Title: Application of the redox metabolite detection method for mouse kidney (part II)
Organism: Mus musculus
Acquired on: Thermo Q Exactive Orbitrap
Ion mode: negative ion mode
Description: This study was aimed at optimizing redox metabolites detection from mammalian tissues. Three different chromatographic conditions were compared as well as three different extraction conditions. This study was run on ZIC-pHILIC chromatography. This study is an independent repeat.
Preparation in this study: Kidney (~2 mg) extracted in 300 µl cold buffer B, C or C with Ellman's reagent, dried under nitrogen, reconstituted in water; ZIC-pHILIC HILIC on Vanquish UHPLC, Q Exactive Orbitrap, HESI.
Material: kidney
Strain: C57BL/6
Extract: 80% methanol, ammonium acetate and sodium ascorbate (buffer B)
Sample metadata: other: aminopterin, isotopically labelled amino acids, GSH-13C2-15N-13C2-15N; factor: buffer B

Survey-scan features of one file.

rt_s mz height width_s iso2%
635 241.145 6.2e4 10 -
635 444.033 6.1e4 18 -
635 673.864 5.4e4 12 -
635 334.948 5.1e4 7 -
635 125.061 4.6e4 15 -
635 183.103 4.6e4 41 -
636 322.045 3.6e5 15 -
636 319.012 8.7e4 10 -
636 261.129 8.2e4 13 -
636 420.022 7.8e4 12 -
636 396.904 6.9e4 8 -
636 298.927 5.8e4 13 -
637 316.937 4.1e5 12 -
637 334.880 3.7e5 11 -
637 412.883 3.7e5 12 -
637 236.903 1.8e5 15 -
637 455.925 1.7e5 12 -
637 314.880 1.4e5 13 -
637 335.966 1.1e5 10 -
637 168.007 1.0e5 17 -
637 196.951 8.7e4 11 -
637 414.846 8.6e4 9 -
637 136.950 7.9e4 22 -
637 272.947 7.0e4 9 -
637 116.983 6.9e4 50 -
637 575.885 6.8e4 11 -
637 360.944 6.5e4 5 -
637 512.823 6.2e4 8 -
637 269.091 6.1e4 10 -
637 282.967 6.1e4 9 -
637 394.847 6.1e4 9 -
637 232.893 5.2e4 15 -
637 198.017 5.2e4 15 -
637 497.881 5.1e4 6 -
637 347.003 4.8e4 15 -
638 312.060 2.3e5 13 -
638 333.121 8.2e4 15 -
638 359.015 6.9e4 13 -
638 330.870 4.8e4 16 -
639 196.895 2.1e5 15 -
639 118.952 2.0e5 26 -
639 198.918 1.6e5 24 -
639 434.865 1.4e5 15 -
639 532.841 9.5e4 12 -
639 96.966 8.8e4 13 -
639 96.960 6.9e4 13 -
639 210.017 5.8e4 13 -
639 378.982 5.4e4 7 -
639 412.870 4.9e4 17 -
639 137.941 4.8e4 46 -
639 117.056 4.7e4 37 -
640 306.077 4.1e5 4 -
640 397.080 7.5e4 9 -
640 367.069 6.5e4 7 -
641 146.994 2.5e5 13 -
641 336.062 1.4e5 10 -
641 238.910 7.6e4 11 -
641 199.000 7.4e4 182 -
641 110.025 6.6e4 15 -
641 304.982 5.8e4 7 -
641 470.563 5.8e4 7 -
641 255.913 5.7e4 6 -
641 454.839 5.2e4 16 -
641 426.914 5.0e4 11 -
641 294.906 4.9e4 9 -
641 122.033 4.7e4 46 -
643 261.038 3.0e5 14 -
643 349.023 1.2e5 9 -
643 312.977 8.8e4 9 -
643 467.045 8.1e4 8 -
644 328.937 2.5e5 15 -
644 346.948 1.8e5 17 -
644 442.053 1.4e5 12 -
644 390.955 1.0e5 16 -
644 364.066 7.7e4 10 -
644 409.044 6.7e4 9 -
644 284.022 5.2e4 7 -
644 306.084 4.7e4 9 -
646 217.056 3.2e5 15 -
646 217.119 1.8e5 13 -
646 285.019 1.7e5 20 -
646 128.997 1.7e5 410 -
646 336.888 1.6e5 20 -
646 274.141 1.4e5 13 -
646 221.060 1.3e5 11 -
646 91.040 7.7e4 22 -
646 135.045 6.7e4 13 -
646 356.862 6.3e4 13 -
646 314.064 5.5e4 11 -
646 276.895 5.2e4 7 -
646 279.037 4.8e4 11 -
648 135.035 2.7e5 11 -
648 96.977 2.0e5 20 -
648 365.054 1.7e5 15 -
648 361.008 1.4e5 20 -
648 320.075 9.9e4 12 -
648 125.024 9.7e4 20 -
648 351.038 8.6e4 16 -
648 377.013 8.1e4 13 -
648 72.993 8.0e4 33 -
